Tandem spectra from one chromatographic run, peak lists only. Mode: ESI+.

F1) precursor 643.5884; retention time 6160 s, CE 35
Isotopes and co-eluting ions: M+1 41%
MZ: [335.2305, 372.9709, 388.9489, 487.7453, 509.1474, 517.7284, 521.6689, 523.1920, 565.3611, 595.7990, 608.8975, 613.5262, 626.5890, 627.3441]
I: [131, 220, 177, 125, 234, 125, 97, 337, 228, 117, 354, 166, 347, 1000]

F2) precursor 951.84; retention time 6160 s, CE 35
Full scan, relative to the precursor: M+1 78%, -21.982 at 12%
MZ: [935.9463]
I: [1000]

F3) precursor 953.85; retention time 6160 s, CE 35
MZ: [341.1290, 354.2017, 478.5786, 491.7128, 505.8200, 520.9691, 534.7045, 672.3779, 763.4119, 786.6939, 788.1965, 831.1961, 936.6309, 937.8847]
I: [74, 74, 73, 330, 78, 104, 113, 118, 95, 82, 76, 142, 814, 1000]

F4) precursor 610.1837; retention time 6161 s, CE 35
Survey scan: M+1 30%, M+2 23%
MZ: [267.0201, 281.1681, 355.1186, 371.1505, 577.1025, 591.5988]
I: [211, 64, 1000, 47, 47, 163]

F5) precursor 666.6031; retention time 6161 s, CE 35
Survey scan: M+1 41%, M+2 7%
MZ: [311.2984, 425.6566, 466.5078, 573.8334, 579.7505, 618.7980, 621.9580, 623.9831, 625.7353, 631.6736, 636.2673, 643.0488, 649.4164, 650.7725]
I: [91, 76, 70, 131, 115, 152, 75, 89, 107, 139, 135, 77, 1000, 70]

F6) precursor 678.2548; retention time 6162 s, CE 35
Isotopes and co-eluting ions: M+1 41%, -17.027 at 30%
MZ: [226.9366, 380.0098, 589.3228, 617.5124, 622.3796, 633.7829, 647.9062, 660.1282, 661.1562]
I: [117, 94, 69, 128, 45, 49, 42, 78, 1000]

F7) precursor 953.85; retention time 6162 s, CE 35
MZ: [329.2465, 415.3139, 420.4815, 433.1522, 685.2430, 729.8315, 832.3235, 893.4593, 901.6123, 908.5804, 935.3672, 936.1769, 936.8278, 937.9374]
I: [73, 121, 86, 97, 101, 116, 321, 77, 103, 101, 171, 418, 400, 1000]

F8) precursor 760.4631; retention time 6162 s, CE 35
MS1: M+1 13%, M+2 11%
MZ: [251.1831, 459.0300, 611.3556, 639.1974, 715.0486, 725.3722, 742.8257, 743.4753]
I: [45, 70, 53, 179, 52, 54, 230, 1000]

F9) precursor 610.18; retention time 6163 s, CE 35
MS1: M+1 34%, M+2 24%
MZ: [266.9291, 281.1896, 355.1101, 371.1215, 489.2806, 576.9965, 591.5045, 592.3977]
I: [216, 58, 1000, 116, 44, 57, 155, 60]

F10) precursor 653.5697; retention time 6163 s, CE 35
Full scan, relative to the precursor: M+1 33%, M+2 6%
MZ: [201.1105, 215.0530, 382.9395, 384.6811, 389.4447, 393.2985, 401.0363, 481.0837, 555.5462, 576.3143, 609.1990, 617.1206, 635.6590, 636.6825]
I: [418, 210, 202, 202, 297, 200, 450, 199, 210, 189, 303, 210, 1000, 305]

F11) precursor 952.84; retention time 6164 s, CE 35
MZ: [329.3591, 334.9139, 337.2258, 338.4176, 431.4493, 448.3561, 477.1263, 621.4316, 787.4094, 800.5024, 933.7976, 934.8715, 935.6082, 936.9805]
I: [317, 367, 337, 216, 102, 236, 406, 243, 149, 497, 137, 189, 326, 1000]

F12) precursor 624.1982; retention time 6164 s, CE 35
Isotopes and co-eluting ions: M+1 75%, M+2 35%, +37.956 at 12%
MZ: [309.1916, 313.1966, 354.6710, 454.4924, 477.4393, 523.5004, 548.6653, 553.6348, 563.6124, 575.7230, 581.2750, 592.5372, 593.3929, 606.4366]
I: [261, 304, 170, 159, 956, 254, 318, 191, 488, 686, 639, 997, 126, 1000]

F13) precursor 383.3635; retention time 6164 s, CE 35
MZ: [186.1263, 193.1156, 207.1166, 214.2061, 295.2549, 299.2952, 313.1043, 318.9118, 321.2315, 327.1022, 342.1918, 347.0654, 352.2584, 365.2951]
I: [156, 105, 123, 93, 209, 183, 633, 223, 170, 207, 324, 250, 969, 1000]

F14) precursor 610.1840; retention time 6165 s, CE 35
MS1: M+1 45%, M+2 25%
MZ: [267.0573, 281.1597, 355.0773, 591.8305]
I: [153, 115, 1000, 172]

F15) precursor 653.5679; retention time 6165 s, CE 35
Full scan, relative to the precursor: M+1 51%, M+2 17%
MZ: [203.0770, 255.2399, 355.1865, 371.4145, 383.3696, 384.2272, 506.3557, 509.3605, 523.3750, 527.0889, 588.7770, 622.4875, 625.4047, 635.6827]
I: [208, 307, 181, 274, 417, 283, 268, 288, 408, 268, 438, 397, 217, 1000]

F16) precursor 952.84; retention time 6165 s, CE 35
MZ: [296.3159, 333.2445, 415.2897, 479.0749, 480.6918, 505.6056, 609.0203, 700.8030, 786.1230, 813.2102, 831.4785, 935.1760, 935.8787, 936.9316]
I: [73, 57, 110, 99, 113, 59, 78, 69, 169, 64, 381, 1000, 283, 968]

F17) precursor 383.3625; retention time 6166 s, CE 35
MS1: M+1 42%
MZ: [111.0546, 124.9763, 142.8989, 199.1971, 200.7762, 218.9837, 228.9293, 241.0594, 295.2306, 299.1149, 327.3449, 352.3027, 356.0039, 365.1137]
I: [64, 65, 127, 59, 78, 74, 114, 67, 156, 132, 140, 1000, 277, 959]

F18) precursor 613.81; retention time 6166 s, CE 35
MZ: [282.3036, 307.0262, 356.1478, 357.1630, 358.0718, 383.6743, 459.8011, 479.0403, 491.8886, 557.5116, 564.4783, 582.4619, 595.4985, 596.4559]
I: [144, 158, 455, 449, 1000, 198, 266, 758, 161, 180, 249, 433, 353, 453]

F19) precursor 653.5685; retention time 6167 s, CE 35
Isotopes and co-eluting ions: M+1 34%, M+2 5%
MZ: [229.1264, 265.2634, 383.2305, 389.2647, 401.3556, 416.4783, 425.5052, 495.4190, 604.4948, 621.8373, 622.6807, 625.4271, 635.5726, 636.5897]
I: [273, 109, 574, 217, 246, 98, 136, 74, 79, 76, 179, 73, 1000, 162]

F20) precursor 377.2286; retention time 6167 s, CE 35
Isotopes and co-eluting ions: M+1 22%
MZ: [156.0416, 248.9651, 319.0022, 336.1473, 359.1856]
I: [1000, 49, 45, 52, 65]

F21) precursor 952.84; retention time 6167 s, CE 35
MZ: [330.8503, 431.2183, 447.7565, 490.2382, 701.3890, 702.2966, 724.8547, 743.4616, 831.4518, 935.2551, 936.1550, 936.9307]
I: [41, 71, 77, 48, 48, 72, 160, 47, 99, 398, 70, 1000]

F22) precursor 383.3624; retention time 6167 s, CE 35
MZ: [264.9889, 295.0774, 299.0341, 341.9999, 352.3667, 365.1361, 365.9854]
I: [143, 93, 157, 94, 1000, 511, 158]

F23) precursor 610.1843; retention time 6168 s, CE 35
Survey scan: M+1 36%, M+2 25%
MZ: [221.0506, 266.9859, 268.1176, 269.0251, 283.1752, 355.0617, 356.1608, 357.1235, 372.0765, 563.4401, 578.9318, 581.3473, 593.6632, 595.2966]
I: [60, 197, 94, 72, 77, 815, 1000, 470, 55, 96, 109, 87, 257, 210]

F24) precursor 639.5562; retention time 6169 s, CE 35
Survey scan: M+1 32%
MZ: [309.3608, 312.2064, 367.2454, 369.3830, 371.3940, 389.2117, 406.7944, 516.8306, 551.2702, 598.4318, 608.6172, 611.1574, 621.5219, 622.5544]
I: [138, 241, 211, 208, 436, 1000, 191, 202, 302, 172, 228, 145, 725, 246]

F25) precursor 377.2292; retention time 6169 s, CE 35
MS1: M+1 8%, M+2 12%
MZ: [155.9906]
I: [1000]

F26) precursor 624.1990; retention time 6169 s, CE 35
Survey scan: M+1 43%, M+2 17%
MZ: [368.3438, 375.4189, 405.0433, 477.4586, 488.9545, 548.6049, 553.4258, 556.5374, 557.5512, 574.5280, 575.3763, 593.4905, 605.3215, 606.8298]
I: [385, 295, 287, 564, 631, 312, 332, 354, 250, 359, 636, 369, 1000, 749]

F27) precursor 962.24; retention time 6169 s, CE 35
MZ: [521.4539, 612.3381, 684.4931, 691.5767, 795.7621, 848.8989, 860.0842, 891.5007, 892.2177, 894.7212, 915.4645, 917.5875, 943.8716, 944.5552]
I: [368, 278, 395, 332, 417, 394, 231, 1000, 557, 321, 493, 235, 752, 348]

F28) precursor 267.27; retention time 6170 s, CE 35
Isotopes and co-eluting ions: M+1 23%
MZ: [82.9809, 95.0142, 96.8696, 109.0295, 111.0187, 122.9907, 125.0279, 137.0018, 138.8954, 165.1774, 179.2253, 185.0125, 193.0252, 249.2444]
I: [60, 153, 176, 319, 102, 222, 95, 162, 70, 142, 63, 99, 62, 1000]

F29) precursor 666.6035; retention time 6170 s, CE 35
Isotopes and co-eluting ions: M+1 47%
MZ: [255.1291, 311.1770, 371.3378, 552.8758, 571.4514, 596.0591, 599.1750, 606.7292, 611.6441, 617.4733, 631.6725, 647.6290, 648.6346, 649.4123]
I: [49, 78, 123, 57, 60, 48, 110, 114, 101, 157, 203, 1000, 533, 147]

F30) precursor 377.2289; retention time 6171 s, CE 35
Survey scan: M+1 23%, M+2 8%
MZ: [127.0805, 155.9986, 317.3403, 342.3663, 344.7198, 346.1898, 359.4118]
I: [58, 1000, 41, 90, 67, 101, 41]

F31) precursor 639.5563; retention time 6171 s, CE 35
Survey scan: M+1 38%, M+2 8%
MZ: [225.2224, 327.3318, 369.2281, 371.3238, 387.2407, 389.2040, 401.1211, 406.9423, 420.8079, 487.3844, 512.5419, 517.6292, 590.5648, 621.5397]
I: [198, 210, 643, 195, 206, 639, 219, 527, 166, 447, 226, 148, 292, 1000]

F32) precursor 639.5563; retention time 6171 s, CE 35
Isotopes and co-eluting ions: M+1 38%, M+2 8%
MZ: [202.9263, 370.3470, 389.2355, 390.3768, 407.3115, 557.3524, 573.4847, 579.2566, 581.8793, 591.0038, 591.6814, 605.3867, 621.5793, 622.6425]
I: [232, 194, 583, 230, 317, 223, 255, 186, 310, 353, 464, 247, 830, 1000]

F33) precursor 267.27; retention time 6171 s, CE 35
MZ: [82.9816, 94.9633, 96.9690, 108.9508, 123.0938, 137.0277, 150.9229, 152.9451, 164.9600, 171.0255, 179.1067, 193.1290, 249.1581]
I: [131, 156, 90, 135, 218, 98, 162, 55, 87, 54, 102, 197, 1000]

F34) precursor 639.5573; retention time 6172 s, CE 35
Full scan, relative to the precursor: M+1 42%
MZ: [327.2438, 369.2853, 371.2682, 387.3943, 389.2474, 391.2413, 402.2412, 406.8455, 464.1631, 551.5406, 569.1154, 604.4415, 607.5588, 621.5267]
I: [250, 306, 243, 168, 1000, 84, 69, 353, 104, 115, 203, 216, 95, 707]

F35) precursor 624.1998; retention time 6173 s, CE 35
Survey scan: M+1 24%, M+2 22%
MZ: [325.0887, 355.2070, 367.3472, 463.5514, 535.4236, 547.5288, 568.1498, 573.1331, 575.2628, 577.2076, 587.7875, 593.4057, 605.3524, 606.6386]
I: [204, 212, 248, 358, 333, 229, 342, 283, 371, 244, 203, 260, 1000, 375]

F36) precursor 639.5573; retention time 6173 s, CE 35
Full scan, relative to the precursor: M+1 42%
MZ: [369.3578, 370.2589, 371.2450, 387.1515, 388.7979, 389.4189, 390.2490, 406.9522, 567.3193, 591.2344, 594.7094, 609.3607, 621.5123, 622.4708]
I: [435, 363, 371, 281, 420, 676, 323, 496, 167, 470, 304, 224, 725, 1000]

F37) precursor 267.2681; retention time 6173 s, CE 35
MZ: [82.9745, 94.9520, 96.9801, 109.0038, 111.0598, 123.0623, 137.0028, 150.9457, 167.1196, 179.0643, 185.1021, 193.2465, 221.2603, 249.1782]
I: [64, 172, 81, 76, 89, 57, 42, 131, 44, 111, 69, 87, 54, 1000]

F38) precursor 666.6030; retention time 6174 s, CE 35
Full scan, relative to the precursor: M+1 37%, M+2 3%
MZ: [260.0051, 381.0594, 400.9601, 449.1451, 483.1455, 538.4883, 598.6208, 621.6259, 635.5015, 648.0334, 648.7162, 649.5723]
I: [90, 49, 87, 83, 60, 282, 61, 69, 57, 252, 1000, 266]

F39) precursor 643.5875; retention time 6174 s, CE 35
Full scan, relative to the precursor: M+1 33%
MZ: [266.1849, 280.9187, 351.3949, 434.3265, 469.1884, 500.2803, 507.5320, 513.0129, 541.7000, 550.2082, 583.5883, 612.4548, 625.3268, 626.3849]
I: [323, 268, 522, 355, 328, 224, 244, 310, 355, 430, 377, 1000, 763, 444]

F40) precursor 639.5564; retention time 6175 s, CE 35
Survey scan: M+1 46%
MZ: [283.2738, 369.3437, 371.3632, 389.3473, 390.3598, 407.3726, 573.3240, 591.2172, 605.2725, 607.9559, 609.3856, 621.5350, 622.5817, 623.4594]
I: [164, 269, 302, 1000, 650, 356, 182, 341, 364, 207, 291, 358, 896, 559]

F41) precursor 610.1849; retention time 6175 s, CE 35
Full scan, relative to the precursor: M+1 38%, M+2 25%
MZ: [267.1272, 268.1533, 281.2437, 282.1661, 283.2886, 355.1232, 356.1771, 357.0996, 491.2472, 551.4747, 563.2929, 578.0829, 593.5208, 595.0075]
I: [285, 141, 256, 188, 171, 805, 1000, 872, 133, 102, 128, 99, 384, 799]

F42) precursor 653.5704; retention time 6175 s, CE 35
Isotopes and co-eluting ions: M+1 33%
MZ: [382.3738, 383.3314, 390.4485, 401.2878, 431.2992, 520.2620, 587.4225, 600.7250, 605.6136, 623.4123, 625.7232, 635.5107, 636.6429, 637.4515]
I: [83, 408, 136, 109, 108, 115, 338, 136, 400, 164, 110, 93, 1000, 435]

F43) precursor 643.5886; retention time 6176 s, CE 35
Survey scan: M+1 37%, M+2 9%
MZ: [372.2517, 410.4755, 430.2826, 453.7307, 497.5266, 542.9048, 569.2536, 573.0262, 580.3199, 594.0535, 608.0090, 612.2039, 625.5298, 626.3649]
I: [218, 222, 551, 268, 278, 408, 297, 1000, 418, 918, 295, 799, 951, 877]

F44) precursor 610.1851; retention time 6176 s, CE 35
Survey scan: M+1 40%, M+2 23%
MZ: [221.0099, 267.0860, 268.1284, 281.1010, 355.0519, 356.0089, 577.0216, 577.8837, 592.6208, 594.1532]
I: [53, 124, 50, 120, 1000, 360, 51, 50, 130, 51]

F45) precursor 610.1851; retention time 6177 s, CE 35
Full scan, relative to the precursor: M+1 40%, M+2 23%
MZ: [222.0142, 267.0291, 281.1089, 286.1171, 355.0325, 356.1234, 357.1462, 371.3605, 373.1288, 507.3974, 581.4844, 593.5136, 594.6174, 595.3648]
I: [116, 202, 61, 69, 1000, 957, 672, 58, 116, 78, 61, 126, 121, 204]

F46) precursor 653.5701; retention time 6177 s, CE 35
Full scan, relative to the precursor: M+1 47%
MZ: [201.0763, 327.2409, 355.4363, 371.3712, 383.2603, 384.3268, 587.1158, 605.5735, 610.7513, 618.6358, 623.4281, 636.0320, 636.7549, 637.6093]
I: [175, 224, 327, 184, 309, 223, 536, 174, 228, 278, 231, 474, 1000, 556]

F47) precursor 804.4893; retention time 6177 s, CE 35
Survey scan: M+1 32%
MZ: [355.4044, 371.3670, 401.1135, 437.9493, 505.3449, 551.2990, 610.3956, 639.5585, 683.3152, 759.6389, 767.5540, 768.9814, 785.7442, 787.2231]
I: [52, 75, 88, 46, 56, 54, 51, 75, 54, 100, 53, 116, 55, 1000]

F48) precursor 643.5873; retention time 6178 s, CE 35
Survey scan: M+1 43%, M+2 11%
MZ: [219.0224, 371.6531, 374.4608, 402.2797, 428.6567, 486.9177, 508.2367, 580.6715, 590.2150, 594.2923, 607.8640, 612.4289, 625.5231, 626.3665]
I: [187, 263, 491, 261, 222, 284, 543, 605, 437, 459, 286, 925, 1000, 921]

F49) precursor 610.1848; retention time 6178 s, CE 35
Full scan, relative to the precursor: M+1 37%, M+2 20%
MZ: [221.0446, 238.9057, 249.9142, 267.1642, 268.1111, 277.0880, 355.1365, 356.1822, 487.4851, 559.8167, 565.5323, 578.0655, 579.3359, 593.0475]
I: [78, 48, 40, 87, 49, 53, 1000, 397, 54, 60, 43, 83, 62, 210]

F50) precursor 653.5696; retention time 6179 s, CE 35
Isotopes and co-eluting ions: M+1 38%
MZ: [200.9811, 232.7814, 360.1184, 371.3764, 383.3223, 446.2293, 485.0880, 522.0673, 528.4615, 568.8011, 601.1841, 623.4125, 636.6199, 637.2686]
I: [376, 355, 220, 504, 463, 227, 228, 231, 227, 274, 307, 304, 1000, 729]

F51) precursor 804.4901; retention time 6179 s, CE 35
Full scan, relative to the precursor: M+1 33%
MZ: [373.0934, 507.2464, 567.1708, 595.5372, 683.1851, 743.6231, 759.3258, 785.8365, 787.2827]
I: [84, 43, 50, 44, 116, 48, 52, 44, 1000]

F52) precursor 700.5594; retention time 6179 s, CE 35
MZ: [262.8483, 281.0330, 287.2176, 363.4175, 506.2376, 519.4726, 551.7597, 633.0554, 639.4957, 642.3498, 664.4628, 681.4729, 682.5042, 683.3740]
I: [581, 604, 589, 526, 737, 890, 326, 402, 885, 750, 402, 534, 1000, 926]

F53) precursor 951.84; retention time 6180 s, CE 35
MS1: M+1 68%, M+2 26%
MZ: [431.2593, 934.3047, 935.8987]
I: [42, 55, 1000]

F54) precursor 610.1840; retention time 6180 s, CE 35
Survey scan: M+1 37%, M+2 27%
MZ: [267.0515, 281.3350, 355.1506, 356.2058, 370.9731, 525.1815, 561.1297, 592.8271, 593.5726]
I: [154, 75, 1000, 613, 61, 41, 83, 157, 53]

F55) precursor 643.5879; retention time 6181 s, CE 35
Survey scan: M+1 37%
MZ: [224.9896, 402.8862, 449.1479, 455.0687, 523.3193, 531.3297, 537.1108, 567.1617, 577.2310, 579.1066, 595.2904, 613.2134, 626.6515, 627.4352]
I: [360, 574, 253, 319, 424, 196, 203, 242, 384, 214, 764, 879, 736, 1000]

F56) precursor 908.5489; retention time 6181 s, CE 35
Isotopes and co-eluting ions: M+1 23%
MZ: [327.1067, 329.2961, 421.6501, 433.4494, 464.2631, 635.4304, 722.7243, 741.2718, 765.5192, 787.4335, 816.7831, 840.4259, 889.5063, 891.2117]
I: [103, 118, 60, 130, 79, 82, 78, 96, 60, 132, 73, 58, 58, 1000]

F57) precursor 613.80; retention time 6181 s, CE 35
MZ: [269.1409, 282.2488, 356.0580, 357.2446, 358.0931, 359.1124, 374.9014, 492.3275, 546.3581, 564.5951, 568.1710, 582.3258, 595.7039, 596.4434]
I: [283, 229, 468, 1000, 585, 260, 194, 187, 182, 231, 185, 289, 524, 468]

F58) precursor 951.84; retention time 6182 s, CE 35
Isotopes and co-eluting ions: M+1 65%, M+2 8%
MZ: [431.1022, 701.3599, 935.8456]
I: [82, 144, 1000]

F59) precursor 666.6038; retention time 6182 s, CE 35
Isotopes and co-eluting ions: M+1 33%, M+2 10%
MZ: [265.0372, 317.0685, 389.2371, 395.4672, 492.3477, 503.7322, 546.9069, 600.5533, 618.0816, 621.3707, 625.6658, 636.2881, 648.8338, 649.5831]
I: [321, 378, 441, 388, 308, 333, 343, 566, 970, 399, 655, 608, 1000, 962]

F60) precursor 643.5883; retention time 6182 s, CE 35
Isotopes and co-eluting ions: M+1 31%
MZ: [197.1196, 390.1990, 426.5085, 447.3461, 519.1993, 523.2427, 551.6505, 556.3525, 576.9971, 581.5555, 609.0751, 613.4545, 626.2877, 627.3691]
I: [231, 348, 183, 232, 253, 614, 161, 182, 236, 186, 190, 367, 915, 1000]

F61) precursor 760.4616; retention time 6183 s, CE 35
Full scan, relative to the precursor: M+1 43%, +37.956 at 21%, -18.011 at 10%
MZ: [311.3159, 373.4047, 507.2678, 590.5441, 639.2959, 650.5228, 725.6001, 742.0634, 742.7220, 743.3311, 745.6122]
I: [78, 71, 40, 57, 211, 42, 80, 109, 123, 1000, 56]

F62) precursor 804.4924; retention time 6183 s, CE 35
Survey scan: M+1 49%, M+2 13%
MZ: [301.2509, 401.4012, 415.2130, 417.2739, 419.5023, 442.1834, 568.7764, 588.6110, 682.8806, 686.5956, 700.5388, 743.5245, 787.3411]
I: [51, 70, 52, 73, 55, 110, 76, 121, 81, 153, 61, 157, 1000]

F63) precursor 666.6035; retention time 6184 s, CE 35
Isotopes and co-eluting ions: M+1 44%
MZ: [337.2888, 387.3860, 488.7439, 491.1401, 545.3460, 551.5992, 556.6205, 565.7042, 595.2244, 607.5322, 623.3487, 636.1877, 637.5681, 649.4892]
I: [118, 171, 124, 141, 232, 146, 202, 132, 138, 153, 136, 171, 159, 1000]

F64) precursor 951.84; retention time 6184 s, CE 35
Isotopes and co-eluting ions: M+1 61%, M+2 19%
MZ: [686.5156, 717.2574, 935.4146, 936.0381]
I: [52, 57, 107, 1000]

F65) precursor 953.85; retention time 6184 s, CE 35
MZ: [329.2173, 353.1201, 448.2336, 451.3472, 698.4568, 705.7200, 831.6741, 832.5659, 875.6572, 885.1180, 892.0328, 935.8810, 937.2864, 937.9622]
I: [142, 81, 67, 78, 133, 116, 146, 93, 167, 199, 61, 44, 260, 1000]

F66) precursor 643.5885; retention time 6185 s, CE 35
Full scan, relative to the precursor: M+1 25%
MZ: [403.4865, 419.1127, 433.8196, 460.4479, 493.0311, 523.0942, 543.5167, 553.4655, 581.4088, 595.3455, 600.2858, 609.4705, 613.2382, 627.2896]
I: [145, 165, 280, 135, 183, 491, 124, 232, 120, 518, 169, 167, 194, 1000]

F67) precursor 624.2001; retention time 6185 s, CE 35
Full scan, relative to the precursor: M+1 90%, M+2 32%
MZ: [305.2187, 330.1387, 355.0297, 373.2214, 391.2208, 414.4097, 491.3065, 553.1390, 557.0137, 575.5820, 578.3555, 579.6484, 593.4432, 607.4176]
I: [129, 107, 213, 1000, 221, 76, 75, 105, 102, 290, 118, 245, 116, 388]

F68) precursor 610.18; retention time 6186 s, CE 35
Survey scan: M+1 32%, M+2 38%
MZ: [220.9660, 267.0663, 281.1230, 355.1492, 371.1595, 591.6077, 592.5662]
I: [70, 185, 72, 1000, 62, 91, 54]

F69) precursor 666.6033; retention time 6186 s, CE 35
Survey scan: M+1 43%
MZ: [257.1132, 344.7388, 421.4647, 439.4367, 451.1134, 526.5683, 528.0142, 586.4285, 604.3774, 617.5584, 636.3729, 648.9511, 649.6208, 650.7151]
I: [302, 227, 379, 233, 222, 314, 378, 224, 302, 510, 933, 343, 1000, 417]

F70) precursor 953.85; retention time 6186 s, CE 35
MZ: [522.1794, 560.1650, 689.5432, 702.5338, 741.5593, 825.5424, 832.3843, 885.6837, 893.6843, 907.5721, 935.8654, 936.5981, 937.8026, 938.4368]
I: [143, 128, 143, 276, 286, 147, 183, 221, 166, 159, 279, 783, 1000, 121]

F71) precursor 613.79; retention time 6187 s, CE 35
MZ: [269.3075, 342.1151, 355.2098, 356.0506, 357.2159, 358.1525, 358.9757, 429.4169, 478.9471, 564.1689, 567.7371, 579.8497, 582.4091, 596.2927]
I: [121, 128, 387, 472, 771, 740, 180, 285, 269, 308, 244, 162, 128, 1000]

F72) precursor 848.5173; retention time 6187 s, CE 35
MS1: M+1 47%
MZ: [329.1962, 397.0038, 727.0132, 763.3712, 781.5984, 803.4286, 829.5912, 831.3500]
I: [61, 44, 66, 46, 47, 58, 109, 1000]

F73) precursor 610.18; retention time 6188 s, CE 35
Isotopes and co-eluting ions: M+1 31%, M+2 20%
MZ: [221.2010, 267.0945, 281.1373, 355.1249, 371.0517, 489.1539, 591.5547]
I: [41, 177, 88, 1000, 47, 59, 98]

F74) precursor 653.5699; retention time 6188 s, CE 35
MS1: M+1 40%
MZ: [201.2252, 265.2494, 389.3850, 401.1899, 407.1499, 480.0424, 504.5714, 565.0432, 577.6129, 582.7272, 604.3560, 621.3539, 622.3851, 635.5489]
I: [111, 94, 135, 99, 128, 69, 96, 67, 80, 99, 137, 184, 145, 1000]

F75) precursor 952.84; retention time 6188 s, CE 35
MZ: [522.8143, 547.7206, 640.8958, 701.4114, 703.8279, 707.4104, 831.1793, 847.4594, 891.6728, 914.6819, 934.6154, 935.4036, 936.8620]
I: [63, 48, 75, 53, 45, 53, 198, 59, 41, 62, 67, 612, 1000]

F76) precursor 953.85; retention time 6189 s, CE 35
MZ: [489.9954, 555.3251, 623.2794, 676.5226, 698.7343, 704.2479, 735.6730, 785.3561, 849.8050, 857.6658, 867.4715, 918.0579, 936.4268, 937.9023]
I: [160, 488, 388, 181, 844, 210, 218, 134, 171, 302, 248, 279, 832, 1000]

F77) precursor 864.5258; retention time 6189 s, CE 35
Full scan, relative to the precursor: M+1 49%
MZ: [308.8872, 311.1616, 329.2453, 441.5256, 445.3930, 571.6710, 619.4972, 689.1998, 699.2516, 743.1868, 800.8118, 806.7405, 845.8797, 847.1716]
I: [60, 95, 62, 129, 51, 46, 110, 78, 78, 274, 104, 55, 171, 1000]

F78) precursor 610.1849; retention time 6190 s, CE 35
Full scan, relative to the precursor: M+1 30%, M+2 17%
MZ: [221.0807, 267.0705, 281.1244, 355.1410, 591.6428]
I: [60, 167, 95, 1000, 86]

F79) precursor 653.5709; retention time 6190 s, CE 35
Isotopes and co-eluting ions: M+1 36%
MZ: [204.7660, 299.0148, 301.1149, 355.6927, 373.1356, 383.3097, 427.3180, 431.4396, 442.2723, 599.3645, 604.4898, 607.2115, 620.5286, 635.6860]
I: [334, 301, 288, 262, 223, 482, 241, 319, 338, 226, 891, 363, 269, 1000]

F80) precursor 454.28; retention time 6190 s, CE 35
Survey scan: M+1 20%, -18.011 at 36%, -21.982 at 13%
MZ: [173.1411, 306.1730, 307.9618, 327.1149, 339.3663, 376.1166, 391.0232, 395.3185, 404.8701, 405.4950, 409.3204, 422.2152, 436.1765, 444.9269]
I: [313, 256, 608, 732, 363, 263, 540, 260, 291, 432, 796, 499, 1000, 256]

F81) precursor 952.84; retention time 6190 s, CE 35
MZ: [431.1324, 431.9420, 689.7067, 742.0606, 762.2536, 803.2107, 831.5439, 847.5235, 881.5353, 907.8459, 908.4850, 922.8246, 935.4016, 936.7885]
I: [151, 77, 122, 90, 67, 79, 81, 195, 71, 140, 199, 103, 648, 1000]

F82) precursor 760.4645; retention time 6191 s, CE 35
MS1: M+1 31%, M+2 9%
MZ: [253.2805, 397.3405, 507.1696, 557.7669, 611.2750, 639.2974, 686.9225, 729.4080, 743.1464, 743.9430]
I: [42, 44, 41, 62, 60, 174, 65, 41, 1000, 137]

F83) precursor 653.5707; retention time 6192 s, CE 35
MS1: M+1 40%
MZ: [205.0511, 217.0434, 256.8826, 319.2994, 369.2606, 383.2437, 387.7578, 389.1025, 401.2637, 493.1033, 557.3557, 604.3028, 621.8503, 635.6054]
I: [386, 250, 145, 376, 302, 1000, 411, 406, 565, 176, 156, 346, 597, 923]

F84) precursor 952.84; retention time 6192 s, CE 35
MZ: [405.3257, 655.3360, 727.5064, 730.3008, 741.4885, 782.7416, 813.3378, 831.6080, 891.4670, 909.6728, 917.3448, 935.0372, 935.9910, 936.9548]
I: [94, 188, 161, 88, 127, 146, 228, 184, 113, 156, 172, 512, 306, 1000]

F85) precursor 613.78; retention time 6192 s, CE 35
MZ: [269.1172, 283.0639, 355.3232, 356.1466, 357.0822, 358.2048, 373.7714, 402.8723, 528.2310, 568.5363, 582.2980, 584.7649, 595.4821, 596.3282]
I: [240, 186, 191, 682, 223, 415, 144, 196, 173, 199, 329, 262, 661, 1000]

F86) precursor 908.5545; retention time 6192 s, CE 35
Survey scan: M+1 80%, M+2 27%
MZ: [331.1628, 375.0369, 433.3311, 503.2559, 551.5389, 691.5632, 751.8017, 769.2628, 787.3316, 803.4832, 849.0012, 872.7645, 877.2562, 891.4294]
I: [44, 103, 48, 53, 45, 43, 76, 46, 203, 43, 51, 66, 46, 1000]

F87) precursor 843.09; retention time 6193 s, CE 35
MZ: [435.4502, 436.4336, 458.2814, 513.3356, 578.4169, 720.0295, 754.2498, 780.8472, 782.4772, 784.6835, 796.9211, 807.4660, 824.6000, 825.9944]
I: [532, 530, 634, 1000, 759, 628, 393, 347, 772, 427, 531, 542, 457, 533]

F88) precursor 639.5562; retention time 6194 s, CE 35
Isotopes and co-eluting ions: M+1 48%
MZ: [369.2180, 371.4022, 382.3516, 387.1630, 389.2273, 406.9145, 443.6924, 553.3338, 582.3845, 607.0660, 607.8770, 611.1965, 621.0249, 621.6925]
I: [188, 346, 150, 247, 1000, 250, 255, 162, 246, 218, 320, 168, 188, 579]

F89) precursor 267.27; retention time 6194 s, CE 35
MZ: [81.0300, 94.9330, 96.9969, 109.0782, 122.8963, 125.0003, 137.0491, 150.9773, 152.9046, 164.9555, 221.1907, 235.8980, 238.9837, 249.2673]
I: [105, 85, 145, 189, 181, 66, 142, 126, 233, 176, 81, 77, 100, 1000]

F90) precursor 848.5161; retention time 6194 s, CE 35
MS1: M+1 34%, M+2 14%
MZ: [249.0782, 354.7475, 373.3610, 375.3065, 441.3133, 521.3315, 531.2958, 538.0979, 609.5245, 727.3235, 799.7778, 812.1517, 829.9075, 831.3582]
I: [63, 87, 143, 43, 41, 43, 48, 57, 45, 81, 54, 59, 68, 1000]

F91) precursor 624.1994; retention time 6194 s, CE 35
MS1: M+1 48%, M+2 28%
MZ: [353.3994, 413.4587, 477.2308, 478.4730, 492.7589, 536.5170, 556.8597, 557.5823, 574.7061, 575.5441, 593.4292, 605.4153, 606.4890, 607.3852]
I: [394, 365, 521, 464, 514, 367, 418, 452, 370, 829, 560, 1000, 472, 463]

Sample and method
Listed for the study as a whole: food metagenome, blank sample
Mass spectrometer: LTQ-FT (Thermo Fisher Scientific)
Sample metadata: organism: food metagenome; food: Lactic acid bacteria beverages
Data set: Untargeted metabolome analysis of foods using LC-MS (1)
Repository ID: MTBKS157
